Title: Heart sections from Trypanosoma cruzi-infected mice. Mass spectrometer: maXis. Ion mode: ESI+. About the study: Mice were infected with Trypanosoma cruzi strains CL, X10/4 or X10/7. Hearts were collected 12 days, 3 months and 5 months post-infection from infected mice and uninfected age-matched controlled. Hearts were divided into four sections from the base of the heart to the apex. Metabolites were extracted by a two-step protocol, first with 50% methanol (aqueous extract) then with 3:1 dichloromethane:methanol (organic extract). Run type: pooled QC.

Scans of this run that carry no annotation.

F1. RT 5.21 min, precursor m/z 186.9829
118.969;1.000
119.978;0.263
117.978;0.170
130.053;0.126
136.984;0.126
132.958;0.112
94.963;0.088
101.945;0.088
181.943;0.083
81.069;0.078
90.948;0.078
128.964;0.078
115.983;0.075
127.944;0.068
150.957;0.066
136.960;0.063
116.976;0.061
116.967;0.051

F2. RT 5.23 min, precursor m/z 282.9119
226.893;1.000
90.951;0.757
231.900;0.463
108.961;0.390
131.979;0.287
259.894;0.233
149.986;0.220
163.014;0.200
81.074;0.197
126.977;0.193
210.904;0.193
86.957;0.173
208.883;0.173
111.098;0.163
109.051;0.143
110.062;0.133
241.153;0.133
241.884;0.130

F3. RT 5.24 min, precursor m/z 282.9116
226.897;1.000
90.949;0.730
227.893;0.267
259.897;0.262
131.973;0.224
208.888;0.214
108.959;0.212
231.902;0.182
210.901;0.152
256.898;0.122
254.924;0.117
90.907;0.112
246.900;0.112
97.114;0.105
281.174;0.102
172.076;0.100
231.008;0.100
190.872;0.097

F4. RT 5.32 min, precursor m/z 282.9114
226.897;1.000
90.949;0.495
108.961;0.362
208.887;0.236
259.894;0.234
231.897;0.228
190.872;0.192
131.978;0.186
224.901;0.113
206.883;0.097
154.968;0.085
74.954;0.073
210.899;0.073
244.017;0.073
254.893;0.073
84.055;0.067
145.062;0.067
213.089;0.067

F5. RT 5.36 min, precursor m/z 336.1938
229.003;1.000
198.993;0.916
232.997;0.787
247.012;0.623
213.009;0.487
197.012;0.471
214.986;0.426
108.960;0.406
249.000;0.400
234.999;0.377
90.950;0.300
118.985;0.281
233.999;0.281
106.984;0.264
152.984;0.264
169.041;0.264
260.956;0.261
202.971;0.245

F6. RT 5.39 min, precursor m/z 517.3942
213.008;1.000
197.013;0.994
247.012;0.942
232.996;0.925
229.003;0.758
214.988;0.498
231.018;0.489
198.994;0.453
217.002;0.430
517.393;0.257
214.010;0.249
248.014;0.174
182.998;0.134
234.001;0.131
199.993;0.128
194.997;0.126
179.002;0.122
210.993;0.122

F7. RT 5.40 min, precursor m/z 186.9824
118.969;1.000
104.951;0.209
150.957;0.169
95.955;0.132
119.971;0.120
134.971;0.111
86.062;0.106
140.955;0.085
77.944;0.080
142.996;0.080
100.944;0.078
127.965;0.078
149.958;0.075
154.962;0.073
141.984;0.066
185.091;0.061
147.080;0.059
117.956;0.056

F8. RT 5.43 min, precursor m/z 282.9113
226.897;1.000
90.949;0.601
208.881;0.507
108.958;0.446
259.899;0.346
113.966;0.258
249.908;0.248
218.871;0.215
228.917;0.205
236.884;0.201
167.011;0.185
207.004;0.168
132.043;0.131
132.953;0.128
201.884;0.128
281.289;0.128
74.957;0.124
149.108;0.124

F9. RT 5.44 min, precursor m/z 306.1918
88.971;1.000
171.015;0.885
90.947;0.777
202.967;0.731
138.988;0.639
244.957;0.608
155.019;0.577
240.962;0.508
182.977;0.485
166.946;0.469
108.961;0.462
156.994;0.462
226.896;0.439
224.965;0.415
189.034;0.400
260.952;0.400
242.977;0.392
79.055;0.385

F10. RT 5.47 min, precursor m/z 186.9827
118.969;1.000
119.977;0.352
136.973;0.212
91.964;0.172
90.909;0.164
120.974;0.140
134.977;0.140
136.953;0.140
97.951;0.136
107.062;0.136
104.953;0.132
112.947;0.128
161.971;0.128
181.949;0.120
149.988;0.112
123.043;0.108
150.960;0.100
151.958;0.100

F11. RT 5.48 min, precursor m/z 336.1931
247.013;1.000
229.004;0.600
90.949;0.513
213.012;0.456
197.012;0.437
233.001;0.364
198.993;0.345
249.010;0.338
217.000;0.319
248.992;0.254
79.022;0.230
231.017;0.228
202.973;0.209
137.013;0.202
214.985;0.194
150.992;0.181
201.054;0.175
93.037;0.173

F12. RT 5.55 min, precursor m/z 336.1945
247.011;1.000
229.002;0.509
197.013;0.491
233.000;0.430
213.008;0.425
198.998;0.370
214.987;0.307
90.949;0.299
217.001;0.209
131.003;0.184
166.948;0.178
230.010;0.141
248.988;0.141
169.034;0.137
249.012;0.131
210.992;0.121
171.018;0.119
231.018;0.119

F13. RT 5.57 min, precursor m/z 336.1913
229.002;1.000
247.015;0.642
213.010;0.411
202.967;0.339
232.994;0.307
214.984;0.292
197.015;0.269
171.014;0.226
313.174;0.222
217.003;0.220
260.958;0.219
88.969;0.186
90.951;0.149
198.013;0.149
249.013;0.145
234.991;0.128
155.019;0.119
198.992;0.119

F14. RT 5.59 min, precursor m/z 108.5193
96.011;1.000
87.005;0.878
106.018;0.773
95.013;0.428
105.015;0.307
96.088;0.248
104.025;0.240
90.950;0.235
84.004;0.177
100.948;0.172
102.962;0.143
99.950;0.134
83.062;0.101
93.058;0.071
87.073;0.046

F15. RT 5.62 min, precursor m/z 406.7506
86.099;1.000
335.168;0.438
225.047;0.286
333.150;0.243
140.986;0.230
180.979;0.222
126.986;0.214
214.942;0.214
109.103;0.200
334.145;0.197
256.004;0.187
183.979;0.176
160.993;0.173
336.164;0.165
351.160;0.165
81.070;0.162
175.030;0.151
124.998;0.146

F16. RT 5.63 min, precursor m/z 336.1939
247.012;1.000
232.997;0.870
231.019;0.632
214.987;0.553
90.952;0.522
213.005;0.522
197.009;0.482
229.003;0.478
200.985;0.364
217.002;0.348
230.002;0.348
198.987;0.308
248.023;0.296
136.989;0.273
215.022;0.237
149.011;0.225
153.004;0.221
286.950;0.202

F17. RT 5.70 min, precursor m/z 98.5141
96.013;1.000
87.005;0.489
90.948;0.358
97.010;0.124
93.009;0.092
96.095;0.092
92.952;0.069
95.014;0.069

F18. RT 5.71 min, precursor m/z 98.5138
96.012;1.000
97.013;0.379
90.950;0.331
87.004;0.301
92.950;0.097
74.939;0.089
82.065;0.089

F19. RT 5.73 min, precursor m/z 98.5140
96.012;1.000
87.005;0.721
90.951;0.432
96.094;0.121

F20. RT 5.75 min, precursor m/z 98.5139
96.011;1.000
90.949;0.578
87.011;0.378
88.002;0.213
92.955;0.178
93.010;0.178
95.014;0.170
82.066;0.156
87.107;0.148

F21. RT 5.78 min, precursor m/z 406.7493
86.099;1.000
335.165;0.779
163.013;0.613
351.165;0.288
336.172;0.284
232.957;0.234
91.058;0.230
405.248;0.225
127.023;0.207
81.071;0.194
94.076;0.194
104.117;0.194
164.998;0.194
217.108;0.194
237.062;0.189
220.762;0.185
311.815;0.185
158.992;0.180

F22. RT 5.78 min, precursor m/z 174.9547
92.903;1.000
133.929;0.594
135.061;0.275
151.938;0.237
146.936;0.222
93.060;0.208
110.914;0.203
134.073;0.203
159.089;0.198
103.056;0.174
94.070;0.164
132.974;0.150
150.946;0.145
145.081;0.140
158.099;0.140
132.079;0.130
150.970;0.130
116.974;0.126

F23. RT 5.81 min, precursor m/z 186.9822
118.968;1.000
150.958;0.276
119.979;0.216
95.952;0.172
134.966;0.159
171.109;0.125
149.964;0.107
133.971;0.102
131.975;0.096
122.060;0.091
93.953;0.083
104.952;0.083
116.963;0.083
150.985;0.068
86.941;0.065
90.905;0.065
122.959;0.065
120.957;0.047

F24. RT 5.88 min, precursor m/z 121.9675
121.968;1.000
90.948;0.154
107.062;0.147
120.088;0.117
98.953;0.111
94.928;0.080
100.943;0.059
80.930;0.043
91.965;0.043

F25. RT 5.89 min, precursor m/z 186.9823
118.968;1.000
119.978;0.246
133.973;0.165
117.980;0.136
148.088;0.091
145.954;0.081
84.961;0.079
129.971;0.079
96.961;0.074
142.070;0.069
173.089;0.067
151.135;0.065
116.972;0.060
128.955;0.057
150.961;0.057
142.992;0.055
163.992;0.053
95.950;0.048

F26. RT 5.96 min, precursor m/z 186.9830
118.971;1.000
116.973;0.230
159.093;0.177
119.977;0.169
171.090;0.141
104.952;0.110
91.945;0.105
138.961;0.090
141.985;0.090
150.960;0.082
117.976;0.077
132.081;0.077
137.098;0.077
137.986;0.077
162.994;0.072
185.095;0.069
77.944;0.066
149.966;0.066

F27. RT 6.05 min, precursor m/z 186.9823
118.970;1.000
119.978;0.399
150.958;0.313
104.956;0.169
102.959;0.129
154.969;0.122
128.070;0.107
146.097;0.107
181.973;0.104
119.137;0.097
140.959;0.094
135.967;0.082
171.078;0.079
108.959;0.072
114.949;0.072
169.100;0.072
85.943;0.069
106.903;0.062

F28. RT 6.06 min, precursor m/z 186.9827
118.968;1.000
119.972;0.267
117.974;0.135
93.958;0.132
104.950;0.129
179.980;0.117
145.074;0.111
111.959;0.109
95.952;0.106
134.965;0.106
164.970;0.106
100.944;0.100
90.953;0.088
141.986;0.088
120.975;0.079
149.968;0.073
96.958;0.067
126.943;0.059

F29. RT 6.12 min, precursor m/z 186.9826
118.969;1.000
119.974;0.130
148.984;0.101
158.950;0.101
108.959;0.089
91.057;0.084
91.945;0.084
120.974;0.084
150.959;0.084
160.094;0.082
116.955;0.077
129.970;0.077
117.978;0.070
93.955;0.067
136.980;0.060
145.951;0.060
116.972;0.058
74.957;0.053

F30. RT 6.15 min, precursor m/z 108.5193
93.010;1.000
87.006;0.722
97.014;0.544
96.012;0.525
90.950;0.348
92.051;0.297
85.008;0.272
98.019;0.272
84.004;0.260
74.999;0.247
95.007;0.203
88.007;0.196
80.051;0.177
90.904;0.146
93.039;0.127

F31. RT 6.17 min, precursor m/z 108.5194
96.011;1.000
93.011;0.566
105.017;0.418
97.013;0.407
87.005;0.375
84.005;0.281
89.016;0.161
106.020;0.121
93.892;0.118
102.017;0.113
104.017;0.107
86.987;0.091
89.964;0.089
98.953;0.075
90.904;0.067
90.944;0.064
97.956;0.062
88.948;0.054

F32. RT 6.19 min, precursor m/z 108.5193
84.004;1.000
96.012;0.565
87.006;0.435
93.009;0.395
106.017;0.311
95.013;0.257
104.017;0.141
94.016;0.131
105.015;0.131
90.946;0.124
98.014;0.122
91.056;0.104
86.008;0.102
96.133;0.089
74.999;0.085
90.904;0.083
99.949;0.072
107.012;0.072

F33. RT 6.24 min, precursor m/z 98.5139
96.011;1.000
87.007;0.701
90.950;0.635
93.011;0.590
84.005;0.401
95.014;0.181
78.001;0.075
85.006;0.061
89.952;0.056
89.006;0.052
75.001;0.035

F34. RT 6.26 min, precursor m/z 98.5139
87.006;1.000
96.011;0.992
90.950;0.322
84.006;0.267
93.010;0.217
97.012;0.131
95.011;0.068
88.955;0.065
78.000;0.055
86.035;0.044
89.953;0.037
88.008;0.032
81.939;0.031

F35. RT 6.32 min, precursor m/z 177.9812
91.057;1.000
121.969;0.201
131.976;0.178
149.070;0.163
119.051;0.151
119.950;0.151
112.911;0.140
110.067;0.133
122.965;0.129
128.029;0.129
148.086;0.129
97.079;0.110
90.949;0.076
100.078;0.042

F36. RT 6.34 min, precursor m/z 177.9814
91.057;1.000
119.052;0.540
132.961;0.291
148.088;0.272
120.058;0.268
113.972;0.143
149.979;0.136
94.900;0.125
152.983;0.121
114.076;0.117
153.939;0.117
128.966;0.113
151.093;0.109
118.943;0.106
130.925;0.094
163.026;0.091
102.956;0.087
126.969;0.076

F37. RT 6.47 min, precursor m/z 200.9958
90.949;1.000
125.961;0.497
153.959;0.430
108.959;0.332
131.971;0.329
132.968;0.265
84.961;0.259
155.978;0.233
151.981;0.225
158.962;0.177
133.987;0.174
130.974;0.155
146.962;0.152
157.993;0.152
89.944;0.144
115.988;0.142
150.982;0.134
149.985;0.126

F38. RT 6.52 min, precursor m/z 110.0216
96.011;1.000
87.006;0.499
90.949;0.211
105.015;0.199
84.004;0.112
95.013;0.098
99.950;0.081
97.010;0.065
104.018;0.057
93.009;0.049
86.005;0.035
98.016;0.027
89.921;0.025
96.067;0.024
87.107;0.022
88.026;0.021
107.026;0.020
96.054;0.018

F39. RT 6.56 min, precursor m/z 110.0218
96.012;1.000
87.006;0.447
105.017;0.192
90.948;0.108
99.950;0.063
95.014;0.058
101.022;0.047
84.005;0.038
93.011;0.037
106.016;0.036
97.012;0.028
77.000;0.024
86.010;0.024
90.906;0.019
107.013;0.018
103.013;0.017
102.016;0.016
91.093;0.016

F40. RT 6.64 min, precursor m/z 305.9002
253.881;1.000
213.888;0.627
215.901;0.445
197.893;0.424
226.889;0.424
198.895;0.415
208.889;0.284
231.894;0.225
207.890;0.212
214.898;0.203
180.885;0.174
111.870;0.169
113.861;0.169
155.874;0.169
193.009;0.157
233.909;0.153
179.880;0.140
237.905;0.136

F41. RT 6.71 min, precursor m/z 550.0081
133.973;1.000
151.980;0.775
108.961;0.649
115.962;0.576
90.949;0.489
95.014;0.270
526.992;0.270
321.931;0.244
248.917;0.215
84.961;0.203
321.975;0.203
411.934;0.193
415.774;0.187
331.958;0.177
153.003;0.174
247.932;0.174
134.971;0.170
234.965;0.151

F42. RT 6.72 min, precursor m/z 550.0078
133.971;1.000
247.929;0.405
526.995;0.265
108.960;0.251
245.939;0.224
115.964;0.210
203.963;0.156
90.950;0.152
100.948;0.152
464.538;0.136
321.946;0.134
95.014;0.131
453.946;0.129
88.954;0.122
129.993;0.115
151.984;0.115
232.921;0.115
246.913;0.115

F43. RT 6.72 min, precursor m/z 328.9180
226.895;1.000
198.900;0.447
208.887;0.167
215.900;0.167
224.903;0.152
282.884;0.146
184.958;0.114
196.880;0.108
200.867;0.102
244.902;0.096
91.949;0.081
113.964;0.077
213.885;0.075
227.895;0.075
225.899;0.069
254.889;0.065
178.874;0.064
85.103;0.059

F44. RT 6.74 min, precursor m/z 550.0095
133.971;1.000
151.984;0.961
247.933;0.755
90.948;0.480
115.962;0.417
131.977;0.417
84.962;0.397
453.951;0.363
254.973;0.343
113.963;0.333
420.788;0.314
250.911;0.279
505.028;0.279
232.935;0.255
184.956;0.250
367.764;0.250
392.714;0.245
508.986;0.245

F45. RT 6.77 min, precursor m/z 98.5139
96.011;1.000
90.949;0.643
87.006;0.526
84.006;0.163
95.015;0.126
97.011;0.080
89.939;0.075
88.952;0.074
86.983;0.041
86.009;0.035
93.010;0.035
74.955;0.033
86.866;0.033

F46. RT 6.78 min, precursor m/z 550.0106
133.971;1.000
151.982;0.691
247.932;0.665
90.948;0.619
108.961;0.490
126.972;0.368
95.010;0.283
245.938;0.273
115.963;0.270
299.926;0.270
248.919;0.247
135.970;0.240
246.924;0.204
498.436;0.204
232.924;0.188
175.991;0.178
203.960;0.178
185.951;0.174

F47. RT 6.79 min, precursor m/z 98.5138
96.011;1.000
90.949;0.587
87.007;0.539
95.013;0.220
93.010;0.078
88.952;0.057
97.010;0.044
89.954;0.036
84.006;0.031
86.006;0.029

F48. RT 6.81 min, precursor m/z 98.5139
96.011;1.000
90.949;0.546
87.006;0.469
95.012;0.130
85.005;0.062
93.009;0.048
96.064;0.038
96.103;0.034
86.011;0.032
91.029;0.031
78.000;0.028
94.012;0.025

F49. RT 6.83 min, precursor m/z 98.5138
96.011;1.000
87.006;0.679
90.949;0.619
95.011;0.098
86.008;0.092
93.010;0.091
88.951;0.075
85.008;0.051
76.001;0.047
96.060;0.043
78.000;0.038
96.078;0.032
86.950;0.030
84.954;0.023

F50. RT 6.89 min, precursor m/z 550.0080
133.971;1.000
115.961;0.763
151.982;0.428
90.950;0.404
527.000;0.383
247.934;0.359
108.958;0.317
74.937;0.282
136.981;0.272
245.934;0.219
95.013;0.216
542.498;0.192
185.955;0.181
265.938;0.178
246.925;0.164
150.976;0.160
235.974;0.157
264.938;0.153

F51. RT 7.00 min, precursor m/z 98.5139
96.010;1.000
87.006;0.431
90.948;0.344
88.954;0.172
